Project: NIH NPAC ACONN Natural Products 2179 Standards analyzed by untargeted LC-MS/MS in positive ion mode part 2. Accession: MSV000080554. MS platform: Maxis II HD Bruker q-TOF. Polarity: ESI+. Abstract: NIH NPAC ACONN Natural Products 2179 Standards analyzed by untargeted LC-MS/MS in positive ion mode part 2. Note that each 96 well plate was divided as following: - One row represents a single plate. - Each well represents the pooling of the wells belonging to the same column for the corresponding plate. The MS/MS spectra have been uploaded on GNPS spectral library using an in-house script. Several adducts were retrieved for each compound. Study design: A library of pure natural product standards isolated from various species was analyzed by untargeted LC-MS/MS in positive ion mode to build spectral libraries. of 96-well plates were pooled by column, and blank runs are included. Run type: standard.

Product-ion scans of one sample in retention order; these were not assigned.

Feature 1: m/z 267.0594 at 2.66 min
83.9738:999 101.9879:464 206.0723:339 207.0558:615 207.0812:353 216.0620:534 234.0894:615 235.0772:400 237.0580:532 249.0906:638

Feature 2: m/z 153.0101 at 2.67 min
78.9974:313 97.0072:999 101.0148:242 104.9916:171 108.9883:205 109.0126:328 118.0164:360 140.9794:407 141.0150:215 141.9845:139

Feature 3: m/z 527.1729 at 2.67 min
183.0565:273 183.0970:262 198.0713:260 212.0968:186 266.1210:251 350.0703:237 358.1114:999 368.0851:339 395.0924:269 413.1046:386

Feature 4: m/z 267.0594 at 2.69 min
79.0192:384 83.9738:999 130.0620:326 134.9790:583 207.0526:562 216.0609:792 222.0911:660 237.0596:684 249.0948:518 250.0870:688

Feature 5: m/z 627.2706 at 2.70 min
157.0745:38 168.0680:27 185.0701:333 186.0710:38 199.0863:109 200.0938:31 293.1294:999 294.1340:265 361.1091:22 627.2715:115

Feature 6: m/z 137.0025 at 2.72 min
76.9965:139 77.9877:558 86.0036:138 86.9931:493 87.9991:117 95.0086:999 95.9985:549 97.0042:86 104.0153:344 116.0052:258

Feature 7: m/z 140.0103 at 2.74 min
78.9961:989 96.0084:304 97.0088:391 99.0005:999 101.9961:434 108.9965:423 118.9856:300 120.9866:275 124.9621:473 127.0001:265

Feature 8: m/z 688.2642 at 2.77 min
175.0400:162 189.0574:61 217.0498:80 311.0452:85 345.1179:61 354.1238:999 355.1278:142 357.1337:79 373.0996:205 391.1070:125

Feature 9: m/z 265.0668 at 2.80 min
79.0219:999 116.9685:625 134.0099:617 134.9794:961 142.9506:584 147.0437:735 175.0411:743 176.9707:597 204.9578:956 250.0204:504

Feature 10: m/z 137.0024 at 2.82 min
71.0052:103 76.9968:164 77.9863:435 86.0022:379 86.9927:885 95.0097:999 95.9988:646 104.0141:659 116.0063:299 125.0112:90

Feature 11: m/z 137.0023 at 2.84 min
77.9884:450 86.0028:312 86.9926:572 87.9917:83 95.0093:999 95.9995:725 104.0137:254 105.0042:68 116.0061:201 116.9950:60

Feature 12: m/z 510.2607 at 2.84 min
146.0988:58 163.1000:277 165.1160:47 204.1379:43 236.1319:51 433.2170:158 434.2176:109 461.2223:49 479.2172:47 510.2624:999

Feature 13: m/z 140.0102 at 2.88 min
89.9894:144 98.0042:232 99.0042:999 106.9765:129 106.9933:153 111.0050:137 117.0064:205 119.0128:131 124.9625:351 125.9600:267

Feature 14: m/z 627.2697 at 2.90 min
172.9957:43 184.0600:49 185.0712:497 199.0888:62 214.9842:50 287.0565:46 293.1300:999 294.1317:165 295.1412:47 627.2748:409

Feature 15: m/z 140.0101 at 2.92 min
76.9676:260 78.9957:781 80.9903:381 97.0057:999 99.0020:921 101.9951:395 110.0054:190 116.9990:196 124.9610:519 125.9746:292

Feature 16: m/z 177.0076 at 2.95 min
86.0030:215 86.9951:127 95.0088:999 96.0058:315 97.0040:75 104.0132:309 105.0133:76 116.0054:113 117.0038:79 147.0049:98

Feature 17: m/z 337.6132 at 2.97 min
133.1012:242 175.1473:248 215.0229:346 234.0073:238 252.0151:401 260.1025:300 269.1053:999 270.0294:563 271.0329:268 330.0304:438

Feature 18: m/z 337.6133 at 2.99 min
95.0868:390 119.0880:287 215.0249:313 252.0162:288 260.1030:548 269.1060:999 270.0299:926 271.0374:498 312.0202:325 330.0354:301

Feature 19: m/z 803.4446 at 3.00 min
178.0505:215 384.2180:24 402.2299:999 403.2337:221 404.2357:21

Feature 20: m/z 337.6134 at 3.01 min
79.0124:438 134.9778:396 148.0274:358 234.0086:471 252.0181:438 260.1038:535 269.0231:390 269.1049:999 270.0317:765 331.0453:390

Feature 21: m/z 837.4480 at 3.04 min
182.0796:134 271.1312:89 289.1430:29 430.2220:999 431.2257:213 432.2275:25

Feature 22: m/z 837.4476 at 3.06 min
182.0801:181 271.1309:120 275.1284:31 289.1424:47 419.2086:31 430.2220:999 431.2258:234 432.2302:39

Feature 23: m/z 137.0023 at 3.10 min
77.9894:258 86.0035:151 86.9920:778 95.0091:732 95.9989:999 96.9988:137 104.0150:285 107.9924:93 120.9638:100 125.0117:205

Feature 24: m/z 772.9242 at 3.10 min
86.0960:418 110.0714:999 167.0849:726 225.0977:304 321.1332:334 434.2130:329 583.3250:312 708.3734:469 758.9318:489 772.9355:870

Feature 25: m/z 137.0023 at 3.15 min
77.9882:300 86.0031:541 86.9930:922 95.0079:999 95.9979:694 97.0039:164 104.0141:683 108.0113:178 116.0025:109 125.0125:141

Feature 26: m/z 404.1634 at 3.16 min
223.0397:259 261.0529:72 262.0629:95 274.0609:138 302.0952:197 306.0527:59 330.1308:130 360.1006:50 374.1119:44 404.1623:999

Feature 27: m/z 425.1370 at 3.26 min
131.0864:480 133.0287:188 161.0622:149 196.9984:317 231.1368:249 251.0473:476 254.0355:184 279.0425:999 297.0530:908 383.1276:141

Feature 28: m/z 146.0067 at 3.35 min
71.9279:185 72.9358:555 77.0005:168 86.0008:333 95.0088:999 95.9900:221 104.0131:677 107.0014:213 108.9229:202 117.8987:192

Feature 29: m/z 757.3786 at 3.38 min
182.0849:92 183.0906:73 195.0926:84 210.0775:47 211.0873:520 212.0915:98 223.0877:56 241.0979:999 242.1004:147 757.3836:266

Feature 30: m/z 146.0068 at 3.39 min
88.9649:378 90.9479:430 95.0073:999 96.0000:316 104.0170:839 108.9606:230 116.0040:227 120.9237:277 123.9910:390 134.9212:618

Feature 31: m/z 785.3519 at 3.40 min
105.0336:142 233.0710:110 249.0666:202 310.1095:115 311.1186:276 337.0981:77 339.1143:999 340.1175:185 396.1357:472 397.1420:132

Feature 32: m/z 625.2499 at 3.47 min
145.0292:41 163.0391:999 164.0430:170 234.1122:375 235.1154:86 535.2407:32 536.2433:205 537.2384:292 538.2368:80 625.2546:254

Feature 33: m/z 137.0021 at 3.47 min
77.9862:153 86.0046:180 86.9927:753 95.0094:999 95.9984:602 104.0153:420 105.0118:225 106.9984:115 116.0068:175 125.0086:188

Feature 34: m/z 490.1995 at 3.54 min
232.0535:115 245.0607:85 258.0696:69 302.1310:207 402.1847:999 403.1887:163 404.1839:107 405.1748:51 448.1919:68 490.2027:277

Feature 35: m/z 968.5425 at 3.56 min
121.1006:112 135.1175:65 159.1166:64 204.1393:187 227.1269:74 232.1338:141 250.1439:297 458.2582:71 476.2668:999 477.2707:205

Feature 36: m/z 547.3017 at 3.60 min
121.1022:634 123.0793:299 133.1011:343 138.0878:266 204.1397:586 238.1435:352 250.1436:374 487.2831:999 488.2794:334 515.2786:545

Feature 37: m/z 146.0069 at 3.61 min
86.0044:150 86.9921:343 90.9483:138 95.0110:999 95.9957:187 100.9449:100 104.0149:605 108.9548:130 116.9136:146 130.0487:85

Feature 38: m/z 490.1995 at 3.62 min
232.0530:120 245.0596:187 302.1306:160 343.0802:371 388.1692:999 389.1704:133 390.1645:119 391.1560:81 434.1752:84 490.2001:387

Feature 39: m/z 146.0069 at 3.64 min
77.9868:403 82.9686:393 86.9925:999 88.9707:484 95.0065:801 95.9986:484 108.9522:336 135.9211:588 136.9179:419 139.9505:336

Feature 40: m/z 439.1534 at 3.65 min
169.0649:162 236.0268:185 237.0299:168 265.0650:218 268.0523:192 275.0993:177 279.0440:356 293.0577:999 311.0685:801 353.0818:174

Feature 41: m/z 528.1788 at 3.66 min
87.0428:51 232.0520:87 245.0610:158 246.0662:34 302.1304:141 304.1270:35 388.1692:999 389.1719:197 390.1686:99 528.1783:236

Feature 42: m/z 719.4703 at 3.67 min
437.2527:67 465.2853:57 565.3384:71 566.3412:21 603.3898:24 609.3649:102 621.4019:72 622.4112:24 701.4643:44 719.4745:999

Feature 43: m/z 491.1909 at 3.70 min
279.0278:36 290.1126:28 311.0542:295 343.0181:44 343.0794:999 344.0834:119 403.1931:52 404.1759:86 415.1793:31 491.1912:105

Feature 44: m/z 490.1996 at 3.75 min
232.0516:176 245.0589:90 258.0685:86 302.1302:173 343.0802:98 402.1843:999 403.1876:164 404.1823:92 448.1925:87 490.2005:281

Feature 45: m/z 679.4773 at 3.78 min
113.0587:713 123.1179:772 127.0764:695 133.1010:696 147.1168:645 155.1086:999 229.0521:914 275.0543:603 379.2535:820 407.2841:744

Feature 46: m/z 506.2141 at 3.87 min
233.0500:79 234.0502:94 247.0567:87 304.1295:137 416.1991:78 417.2043:462 418.1981:999 419.2009:199 464.2055:78 506.2159:291

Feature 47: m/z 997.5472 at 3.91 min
121.1010:151 159.1172:223 204.1384:371 232.1333:279 250.1443:447 453.2764:138 467.1698:303 499.1971:444 499.2827:999 500.2866:243

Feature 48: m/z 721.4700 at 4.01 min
566.3381:6 592.3654:6 609.3779:7 610.3700:32 611.3713:12 622.4023:10 661.4607:21 662.4556:8 702.4660:19 721.4753:999

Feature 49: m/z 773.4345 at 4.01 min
167.0877:174 169.1035:162 196.1231:205 197.1333:413 239.1436:999 240.1476:248 257.1519:430 755.4290:518 756.4306:224 773.4404:164

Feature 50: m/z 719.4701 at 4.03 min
465.2812:15 577.4148:12 609.3671:47 610.3637:15 621.4006:93 622.4074:20 675.4820:23 701.4606:57 702.4698:25 719.4753:999

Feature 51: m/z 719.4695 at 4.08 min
465.2841:27 565.3336:18 591.3456:27 609.3621:64 610.3599:24 621.4005:93 622.4033:44 701.4643:113 702.4643:19 719.4743:999

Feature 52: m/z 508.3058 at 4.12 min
155.0859:160 169.1018:999 170.1083:767 171.1173:231 183.1171:226 193.0990:562 194.1084:195 197.1344:228 208.1242:267 223.1484:656

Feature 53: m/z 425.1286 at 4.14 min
192.0347:139 193.0426:198 259.0881:169 301.1353:146 343.1474:765 344.1475:195 379.1235:999 380.1247:138 381.1201:201 425.1282:464

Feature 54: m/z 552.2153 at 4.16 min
103.0544:130 121.0647:679 122.0662:57 131.0495:97 135.0809:67 464.2000:999 465.2052:228 466.1991:166 510.2099:66 552.2184:325

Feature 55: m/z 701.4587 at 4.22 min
181.0022:99 242.0748:49 247.0564:44 303.1151:150 312.1569:78 349.1169:50 391.1288:57 447.2758:91 547.3279:100 701.4630:999

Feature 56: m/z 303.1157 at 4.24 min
141.0689:205 146.0372:245 153.0681:195 169.0634:241 181.0059:999 196.0904:226 207.0207:223 247.0554:281 259.0537:870 303.1164:407

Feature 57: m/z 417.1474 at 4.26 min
121.0996:44 158.0730:57 159.0810:58 223.1141:39 265.1273:45 301.0999:42 303.1145:49 309.1851:62 345.1617:219 417.1486:999

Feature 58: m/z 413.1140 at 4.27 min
133.0690:41 221.1118:32 229.0830:43 233.8592:34 239.1046:42 257.0812:37 303.1191:49 304.1207:33 313.1442:52 413.1150:999

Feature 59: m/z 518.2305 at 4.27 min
232.0494:272 258.0681:86 302.1312:196 356.1487:132 415.1873:106 430.2138:999 430.4341:92 431.2195:318 432.2150:117 433.1968:93

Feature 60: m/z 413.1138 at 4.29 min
93.0703:99 119.0848:133 143.0876:63 145.1033:90 181.0051:89 191.0322:109 225.0973:73 355.1663:99 355.1998:107 413.1158:999

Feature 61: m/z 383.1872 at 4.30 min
207.0825:33 209.0958:90 223.1116:53 225.0892:26 251.1048:30 261.0916:59 307.0956:100 322.1210:35 351.1596:999 352.1629:176

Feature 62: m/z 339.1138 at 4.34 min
165.0696:30 192.0807:32 205.0772:29 233.0697:162 234.0774:101 235.0841:19 282.1170:44 310.1117:49 311.1172:72 339.1125:999

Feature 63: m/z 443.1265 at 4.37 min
95.0140:502 146.0369:187 155.0857:304 181.0082:441 199.0120:200 206.0909:121 259.0552:574 285.0973:138 303.1136:999 304.1186:138

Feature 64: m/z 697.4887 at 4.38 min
107.0858:464 109.1013:462 113.0590:629 121.1012:672 123.1169:776 133.1010:470 161.1327:519 201.1639:475 219.1752:999 379.2476:420

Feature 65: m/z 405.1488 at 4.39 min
209.0042:116 225.1274:111 267.1651:131 303.1156:157 306.1048:201 307.1069:186 331.1096:187 345.1628:999 346.1682:195 349.1244:206

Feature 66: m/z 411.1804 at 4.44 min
179.0831:53 207.0830:55 249.0904:111 271.0611:67 277.0877:68 289.0864:63 305.0833:126 317.0800:66 361.1434:195 411.1828:999

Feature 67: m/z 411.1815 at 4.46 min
231.1130:76 276.1227:80 283.0962:92 289.0706:76 291.0718:86 304.1164:87 305.0782:249 361.1527:114 367.1095:101 411.1820:999

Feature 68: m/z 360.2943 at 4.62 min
79.0198:999 121.1018:83 149.1328:104 152.9510:81 155.9530:168 247.2513:139 265.2529:191 282.2793:603 283.2786:85 300.8822:150

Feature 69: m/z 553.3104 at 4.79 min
147.1149:98 251.0483:956 252.0485:106 307.1111:582 355.0748:113 363.1725:999 364.1771:173 419.2381:667 420.2402:147 475.2989:332

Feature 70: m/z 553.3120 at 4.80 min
251.0468:999 252.0501:155 307.1108:599 308.1181:58 363.1743:972 364.1770:212 419.2371:556 420.2403:82 475.2993:265 476.3018:62

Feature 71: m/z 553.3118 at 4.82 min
79.0212:96 147.1159:77 251.0469:999 252.0534:75 307.1099:602 308.1124:92 363.1741:993 364.1721:122 419.2363:640 475.2963:411

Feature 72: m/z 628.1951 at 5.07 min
91.0575:356 167.0563:215 223.0641:423 225.0428:999 285.0098:580 299.0610:683 300.0609:238 355.0696:671 359.0294:206 371.1037:405

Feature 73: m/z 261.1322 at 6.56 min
107.9628:42 110.9578:58 115.9624:111 159.0862:43 164.9458:59 194.0073:50 225.1980:61 228.8949:55 246.9027:39 261.1310:999

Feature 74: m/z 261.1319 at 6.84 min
74.9362:54 105.0692:80 156.9667:58 164.1087:98 187.0019:56 192.1024:53 194.0095:110 230.0420:51 230.8721:74 261.1303:999

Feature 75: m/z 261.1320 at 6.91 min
79.0191:70 79.0579:66 92.0593:57 102.9418:64 119.0478:48 170.9910:47 190.0880:57 220.8679:70 228.8741:67 261.1302:999

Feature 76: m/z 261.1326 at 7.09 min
120.9648:58 152.9838:44 154.9472:185 161.0916:90 170.9971:98 180.9911:66 189.0990:66 194.0122:118 228.8933:55 261.1314:999

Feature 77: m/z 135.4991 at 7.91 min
72.9362:238 77.9897:97 86.0026:154 86.9932:472 90.9473:600 95.0092:999 96.0006:684 100.9432:222 104.0134:340 108.9572:136

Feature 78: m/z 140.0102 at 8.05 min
78.9966:399 80.9925:328 97.0058:999 97.9972:107 99.0023:599 110.0052:121 122.9840:104 124.9664:375 124.9850:121 125.0033:109

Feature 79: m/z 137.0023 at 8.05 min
76.9972:106 77.9875:175 86.0038:170 86.9917:717 95.0090:999 95.9983:718 102.9517:53 104.0135:340 109.9918:56 116.0059:246

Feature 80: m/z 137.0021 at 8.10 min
76.9962:112 77.9863:353 86.0021:300 86.9926:712 87.9962:110 95.0088:999 95.9985:680 104.0127:337 116.0062:132 125.0110:62

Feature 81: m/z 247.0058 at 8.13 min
125.0017:235 143.0116:363 143.9837:226 153.8947:177 159.0072:999 168.9170:176 168.9914:280 171.9051:332 186.9285:253 187.0013:522

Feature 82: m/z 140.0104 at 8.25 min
78.9965:562 86.9913:227 97.0069:739 97.9923:228 99.0055:999 107.0328:170 110.0086:339 123.9699:197 124.9648:195 125.9723:224

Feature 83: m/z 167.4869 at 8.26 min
90.9501:352 100.0004:571 101.9993:874 108.0153:266 109.0072:539 111.0037:363 134.9194:749 134.9568:999 150.9541:391 152.9684:558

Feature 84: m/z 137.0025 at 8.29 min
77.9875:350 86.0022:479 86.9924:893 94.9760:152 95.0100:938 95.9996:999 99.0051:199 104.0106:342 116.0048:410 125.0092:255

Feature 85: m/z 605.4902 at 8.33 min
137.9248:136 152.9472:535 155.9327:224 170.9583:999 173.9463:142 188.9696:151 321.9298:188 489.4855:116 545.4894:925 545.9917:350

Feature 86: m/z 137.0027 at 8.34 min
77.9860:101 86.0019:158 86.9912:497 95.0089:865 96.0001:999 97.0021:115 104.0143:568 107.9905:87 108.9901:60 116.0082:87

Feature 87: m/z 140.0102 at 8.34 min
78.9930:185 80.9876:294 95.1226:142 97.0071:999 99.0059:513 101.9935:171 106.9913:124 124.9639:440 125.0020:122 125.9686:216

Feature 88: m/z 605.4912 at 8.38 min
137.9193:98 152.9465:646 153.9953:90 155.9350:130 170.9568:999 247.9318:142 545.4944:499 545.9894:167 546.5023:114 565.9636:88

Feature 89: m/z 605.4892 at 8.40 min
152.9472:719 170.9569:999 188.9694:221 247.9355:197 321.9378:108 489.4812:107 545.4906:785 545.9822:329 565.9694:190 575.4876:137

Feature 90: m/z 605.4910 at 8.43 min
137.9231:189 150.9488:68 152.9477:415 155.9336:105 170.9580:999 188.9674:89 321.9352:79 545.4904:615 545.9910:243 565.9700:186

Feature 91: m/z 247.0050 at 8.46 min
125.0025:174 140.9963:185 143.0102:437 143.9829:315 159.0069:999 168.9167:163 168.9926:419 171.9046:325 186.9293:362 187.0015:517

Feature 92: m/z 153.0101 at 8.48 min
78.9965:542 90.9460:214 97.0072:999 101.0123:105 104.9964:158 109.0099:202 122.9691:106 123.0056:233 140.9796:361 141.0164:209
